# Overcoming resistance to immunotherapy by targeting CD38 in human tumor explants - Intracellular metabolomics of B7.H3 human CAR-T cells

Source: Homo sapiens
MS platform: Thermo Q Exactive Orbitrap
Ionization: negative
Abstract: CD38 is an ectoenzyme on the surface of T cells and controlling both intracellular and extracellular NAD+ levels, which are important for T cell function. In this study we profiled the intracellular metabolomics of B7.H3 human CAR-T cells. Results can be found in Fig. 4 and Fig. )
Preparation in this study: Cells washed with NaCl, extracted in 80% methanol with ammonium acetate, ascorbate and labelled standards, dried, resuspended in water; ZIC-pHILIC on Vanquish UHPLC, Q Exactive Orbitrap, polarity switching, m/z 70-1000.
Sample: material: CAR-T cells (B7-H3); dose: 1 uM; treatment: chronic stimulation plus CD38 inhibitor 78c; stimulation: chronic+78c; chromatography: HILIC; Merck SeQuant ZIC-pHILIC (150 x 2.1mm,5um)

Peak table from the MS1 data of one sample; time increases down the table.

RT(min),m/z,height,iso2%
8.91,325.041,2.1e5,-
8.93,226.048,1.1e6,-
8.93,132.867,9.3e5,-
8.93,179.019,8.8e5,-
8.93,319.047,7.7e5,-
8.93,152.996,5.8e5,-
8.93,397.109,5.8e5,-
8.93,196.025,4.8e5,-
8.93,136.863,3.5e5,-
8.93,136.891,3.4e5,-
8.93,428.108,3.3e5,-
8.93,293.068,2.9e5,-
8.93,201.801,2.8e5,-
8.93,125.001,2.6e5,-
8.93,100.004,2.3e5,-
8.93,287.040,2.0e5,-
8.95,199.804,1.4e6,-
8.95,308.066,1.3e6,-
8.95,357.067,8.6e5,-
8.95,134.865,5.5e5,-
8.95,329.072,5.2e5,-
8.95,181.027,4.8e5,-
8.95,72.993,4.5e5,-
8.95,327.056,4.5e5,-
8.95,115.076,2.9e5,-
8.95,241.071,2.3e5,-
8.95,391.068,2.3e5,-
8.95,87.045,1.8e5,-
8.97,130.051,1.5e6,-
8.97,222.998,1.3e6,-
8.97,165.098,5.4e5,-
8.97,192.988,5.0e5,-
8.97,115.040,2.4e5,-
8.97,230.019,2.4e5,-
8.97,120.069,1.7e5,-
8.99,334.058,7.8e5,-
8.99,345.067,7.6e5,-
8.99,265.037,5.9e5,-
8.99,354.056,5.3e5,-
8.99,224.995,4.7e5,-
8.99,610.174,3.9e5,-
8.99,333.062,3.8e5,-
8.99,195.051,3.3e5,-
8.99,369.084,3.2e5,-
8.99,202.996,2.8e5,-
8.99,444.049,1.7e5,-
8.99,326.972,1.6e5,-
9.01,92.047,1.4e6,-
9.01,75.008,1.2e6,-
9.01,84.770,5.4e5,-
9.01,442.051,4.8e5,-
9.01,369.044,4.6e5,-
9.01,157.123,3.6e5,-
9.01,263.021,3.1e5,-
9.01,270.017,2.3e5,-
9.01,271.010,2.3e5,-
9.01,379.049,2.0e5,-
9.01,355.034,1.7e5,-
9.01,235.093,1.6e5,-
9.03,166.053,9.6e5,-
9.03,137.035,3.1e5,-
9.03,411.028,2.4e5,-
9.03,513.106,2.3e5,-
9.03,402.115,2.2e5,-
9.03,468.115,2.1e5,-
9.03,451.021,1.6e5,-
9.04,373.044,9.8e5,-
9.04,164.983,8.1e5,-
9.04,541.098,7.3e5,-
9.04,338.909,3.0e5,-
9.04,361.055,3.0e5,-
9.04,339.004,3.0e5,-
9.04,409.079,2.7e5,-
9.04,257.077,2.4e5,-
9.04,165.066,2.4e5,-
9.06,443.047,9.3e5,-
9.06,190.040,5.4e5,-
9.06,375.052,2.8e5,-
9.06,549.084,2.7e5,-
9.06,428.094,2.5e5,-
9.06,457.043,2.4e5,-
9.06,451.089,2.2e5,-
9.06,392.063,2.0e5,-
9.06,229.082,1.7e5,-
9.06,188.025,1.7e5,-
9.06,382.067,1.6e5,-
9.08,268.017,1.4e6,-
9.08,352.056,9.1e5,-
9.08,383.063,6.9e5,-
9.08,306.051,5.8e5,-
9.08,479.084,3.3e5,-
9.08,417.050,2.7e5,-
9.08,367.068,2.2e5,-
9.08,380.063,2.2e5,-
9.08,350.040,2.1e5,-
9.08,227.014,2.1e5,-
9.10,325.058,5.7e5,-
9.10,169.061,4.6e5,-
9.10,521.024,4.1e5,-
9.10,419.063,3.5e5,-
9.10,377.053,2.9e5,-
9.10,351.092,2.9e5,-
9.10,271.056,2.8e5,-
9.10,380.088,2.7e5,-
9.10,497.094,2.6e5,-
9.10,299.051,2.3e5,-
9.10,379.068,2.3e5,-
9.10,439.089,1.8e5,-
9.10,149.035,1.7e5,-
9.10,207.051,1.6e5,-
9.10,262.056,1.6e5,-
9.12,381.084,1.3e6,-
9.12,249.025,1.1e6,-
9.12,365.002,1.0e6,-
9.12,345.995,6.8e5,-
9.12,151.051,6.3e5,-
9.12,424.968,3.8e5,-
9.12,364.005,2.3e5,-
9.12,179.056,2.3e5,-
9.12,171.041,2.2e5,-
9.12,411.095,2.1e5,-
9.12,199.072,2.0e5,-
9.12,371.062,1.9e5,-
9.12,229.046,1.8e5,-
9.12,382.079,1.7e5,-
9.12,449.075,1.6e5,-
9.14,331.047,1.2e6,19
9.14,155.993,1.2e6,-
9.14,330.051,3.3e5,-
9.14,170.833,2.3e5,-
9.14,282.993,2.0e5,-
9.16,335.061,1.2e6,-
9.16,409.025,2.3e5,-
9.16,257.030,1.6e5,-
9.18,435.077,1.0e6,-
9.18,166.054,8.9e5,-
9.18,208.934,5.9e5,-
9.18,265.056,4.5e5,-
9.18,377.072,4.5e5,-
9.18,276.931,2.2e5,-
9.18,242.030,2.1e5,-
9.18,362.986,2.0e5,-
9.18,249.061,2.0e5,-
9.18,360.970,1.9e5,-
9.18,210.931,1.9e5,-
9.18,194.905,1.8e5,-
9.18,222.991,1.7e5,-
9.20,203.019,9.3e5,-
9.20,258.920,4.4e5,-
9.20,168.043,3.7e5,-
9.20,343.031,2.6e5,-
9.20,223.045,1.8e5,-
9.20,368.037,1.6e5,-
9.22,259.045,5.4e5,-
9.22,363.056,3.1e5,-
9.22,332.975,1.9e5,-
9.22,162.960,1.7e5,-
9.24,321.080,8.7e5,-
9.24,390.981,4.9e5,-
9.24,442.962,1.8e5,-
9.24,336.898,1.8e5,-
9.26,245.030,1.6e6,-
9.26,372.970,5.6e5,-
9.26,395.083,5.4e5,-
9.26,349.077,3.5e5,-
9.26,364.985,3.4e5,-
9.26,303.035,2.8e5,-
9.26,108.012,2.4e5,-
9.26,189.051,2.3e5,-
9.26,236.987,2.3e5,-
9.26,243.062,1.7e5,-
9.28,230.066,6.2e5,-
9.28,371.046,3.4e5,-
9.28,313.112,2.2e5,-
9.28,314.965,2.1e5,-
9.28,491.084,2.1e5,-
9.28,405.067,2.0e5,-
9.28,684.086,1.6e5,-
9.30,337.041,1.6e6,-
9.30,188.020,6.7e5,-
9.30,292.058,4.7e5,-
9.30,199.036,3.4e5,-
9.30,144.030,2.4e5,-
9.30,109.040,1.7e5,-
9.31,383.046,1.3e6,-
9.31,247.093,1.1e6,-
9.31,127.051,8.8e5,-
9.31,130.998,5.2e5,-
9.31,294.993,4.3e5,-
9.31,195.051,4.2e5,-
9.31,307.078,3.6e5,-
9.31,218.066,2.7e5,-
9.31,206.030,1.8e5,-
9.31,419.957,1.7e5,-
9.33,121.040,1.0e6,-
9.33,364.051,4.6e5,-
9.33,787.119,3.8e5,-
9.33,124.002,3.1e5,-
9.33,338.016,2.0e5,-
9.33,341.051,1.9e5,-
9.33,293.098,1.8e5,-
9.33,809.100,1.7e5,-
9.35,214.048,4.0e5,-
9.37,175.014,1.3e6,-
9.37,163.999,4.8e5,-
9.37,341.072,4.3e5,-
9.37,418.000,3.7e5,-
9.37,83.014,3.5e5,-
9.37,124.003,3.4e5,-
9.37,411.077,2.0e5,-
9.37,374.053,1.9e5,-
9.37,471.025,1.9e5,-
9.39,391.051,6.5e5,-
9.39,125.006,4.3e5,-
9.39,325.041,3.6e5,-
9.39,231.062,3.4e5,-
9.39,499.051,2.7e5,-
9.39,521.032,2.6e5,-
9.39,79.957,2.4e5,-
9.39,543.014,2.2e5,-
9.39,211.001,2.0e5,-
9.39,244.045,1.9e5,-
9.39,197.958,1.8e5,-
9.39,265.019,1.8e5,-
9.39,401.053,1.7e5,-
9.41,349.058,1.6e6,-
9.41,249.021,9.2e5,-
9.41,175.085,7.4e5,-
9.41,189.003,6.1e5,-
9.41,365.036,5.8e5,-
9.41,319.047,5.3e5,-
9.41,175.048,5.2e5,-
9.41,429.047,3.4e5,-
9.41,341.108,3.1e5,-
9.41,286.977,2.9e5,-
9.41,125.900,2.3e5,-
9.41,280.002,2.0e5,-
9.41,543.105,1.9e5,-
9.41,139.975,1.8e5,-
9.43,222.043,9.6e5,-
9.43,175.011,7.6e5,-
9.43,174.999,5.9e5,-
9.43,546.109,5.4e5,-
9.43,175.041,4.9e5,-
9.43,113.035,4.5e5,-
9.43,157.014,3.5e5,-
9.43,348.061,3.0e5,-
9.43,307.030,2.5e5,-
9.43,125.005,2.4e5,-
9.43,404.013,1.9e5,-
9.43,421.063,1.9e5,-
9.43,279.997,1.7e5,-
9.45,278.001,1.0e6,-
9.45,253.001,9.4e5,-
9.45,321.013,7.1e5,-
9.45,333.027,6.2e5,-
9.45,355.051,3.7e5,-
9.45,350.048,3.3e5,-
9.45,124.011,3.0e5,-
9.45,278.051,3.0e5,-
9.45,80.965,2.9e5,-
9.45,347.025,2.9e5,-
9.45,361.021,2.8e5,-
9.45,389.012,2.1e5,-
9.45,327.056,2.0e5,-
9.45,395.009,1.9e5,-
9.45,462.019,1.9e5,-
9.45,332.030,1.8e5,-
9.45,392.052,1.7e5,-
9.45,154.036,1.6e5,-
9.47,322.021,1.5e6,-
9.47,437.019,6.4e5,-
9.47,112.988,5.1e5,-
9.47,346.046,5.0e5,-
9.47,393.047,4.5e5,-
9.47,130.087,3.9e5,-
9.47,234.991,3.7e5,-
9.47,345.026,3.4e5,-
9.47,344.043,2.9e5,-
9.47,136.863,2.7e5,-
9.47,394.062,2.6e5,-
9.47,357.026,2.5e5,-
9.47,469.017,2.2e5,-
9.47,334.046,1.6e5,-
9.47,254.015,1.6e5,-
9.47,329.031,1.6e5,-
9.47,337.995,1.6e5,-
9.49,373.038,1.3e6,-
9.49,197.006,9.9e5,-
9.49,123.902,4.7e5,-
9.49,200.024,4.2e5,-
9.49,463.016,3.3e5,-
9.49,372.030,3.1e5,-
9.49,520.034,2.3e5,-
9.49,275.021,2.0e5,-
9.51,113.024,7.4e5,-
9.51,349.041,6.6e5,-
9.51,175.037,6.6e5,-
9.51,143.107,2.7e5,-
9.51,507.079,2.6e5,-
9.51,386.087,2.5e5,-
9.53,174.961,7.3e5,-
9.53,163.112,3.4e5,-
9.53,122.975,2.9e5,-
9.53,324.065,2.7e5,-
9.53,443.077,2.2e5,-
9.53,395.020,1.9e5,-
9.53,237.061,1.9e5,-
9.55,161.045,1.3e6,-
9.55,356.975,8.1e5,-
9.55,86.025,2.7e5,-
9.55,125.900,1.9e5,-
9.56,309.046,7.4e5,-
9.56,145.050,3.2e5,-
9.56,355.979,3.0e5,-
9.56,366.067,2.3e5,-
9.56,295.066,2.2e5,-
9.56,389.033,2.1e5,-
9.56,142.014,2.0e5,-
9.58,188.056,4.0e5,-
9.58,336.057,3.1e5,-
9.58,151.025,1.9e5,-
9.58,193.035,1.9e5,-
9.58,116.959,1.7e5,-
9.60,385.062,1.0e6,-
9.60,225.099,2.3e5,-
9.60,135.056,1.9e5,-
9.60,185.056,1.8e5,-
9.60,227.067,1.7e5,-
9.62,275.087,3.1e5,-
9.62,162.960,2.2e5,-
9.62,194.045,2.0e5,-
9.64,100.985,9.2e5,-
9.64,251.040,6.9e5,-
9.64,255.062,3.2e5,-
9.64,301.067,2.4e5,-
9.64,276.931,2.3e5,-
9.64,94.984,1.8e5,-
9.66,229.046,3.4e5,-
9.66,257.077,2.9e5,-
9.68,201.040,8.6e5,-
9.68,257.030,5.9e5,-
9.68,211.024,5.0e5,-
9.68,291.072,3.5e5,-
9.68,134.047,3.0e5,-
9.68,289.067,2.2e5,-
9.68,350.040,1.9e5,-
9.68,177.040,1.8e5,-
9.68,338.044,1.6e5,-
9.70,153.019,9.5e5,-
9.70,328.058,6.7e5,-
9.70,258.920,5.8e5,-
9.70,183.029,2.7e5,-
9.70,152.534,2.4e5,-
9.70,336.898,2.3e5,-
9.70,332.975,2.3e5,-
9.70,152.980,2.2e5,-
9.70,435.041,1.9e5,-
9.70,467.067,1.7e5,-
9.72,272.088,2.6e5,-
9.72,185.009,2.6e5,-
9.72,331.061,2.0e5,-
9.74,108.042,1.2e6,-
9.74,203.019,9.3e5,-
9.74,104.035,8.2e5,-
9.74,141.019,4.4e5,-
9.74,77.028,4.2e5,-
9.74,236.987,3.6e5,-
9.74,344.033,1.9e5,-
9.74,197.056,1.8e5,-
9.74,170.009,1.7e5,-
9.76,74.025,9.2e5,-
9.76,365.053,8.8e5,-
9.76,236.030,5.2e5,-
9.78,266.998,2.8e5,-
9.78,351.037,2.8e5,-
9.78,146.037,2.4e5,-
9.78,259.056,2.3e5,-
9.78,505.012,1.7e5,-
9.80,343.030,9.7e5,-
9.80,146.038,4.7e5,-
9.80,130.022,4.5e5,-
9.80,320.062,4.3e5,-
9.80,314.965,3.6e5,-
9.80,344.975,3.6e5,-
9.80,427.035,2.9e5,-
9.80,181.014,2.8e5,-
9.80,318.022,2.4e5,-
9.80,364.057,2.1e5,-
9.80,164.028,1.9e5,-
9.82,391.088,7.1e5,-
9.82,321.046,7.1e5,-
9.82,383.083,5.5e5,-
9.82,405.066,4.3e5,-
9.82,205.035,3.8e5,-
9.82,349.077,3.4e5,-
9.82,360.055,2.8e5,-
9.82,369.046,2.4e5,-
9.82,139.003,2.3e5,-
9.82,305.032,2.3e5,-
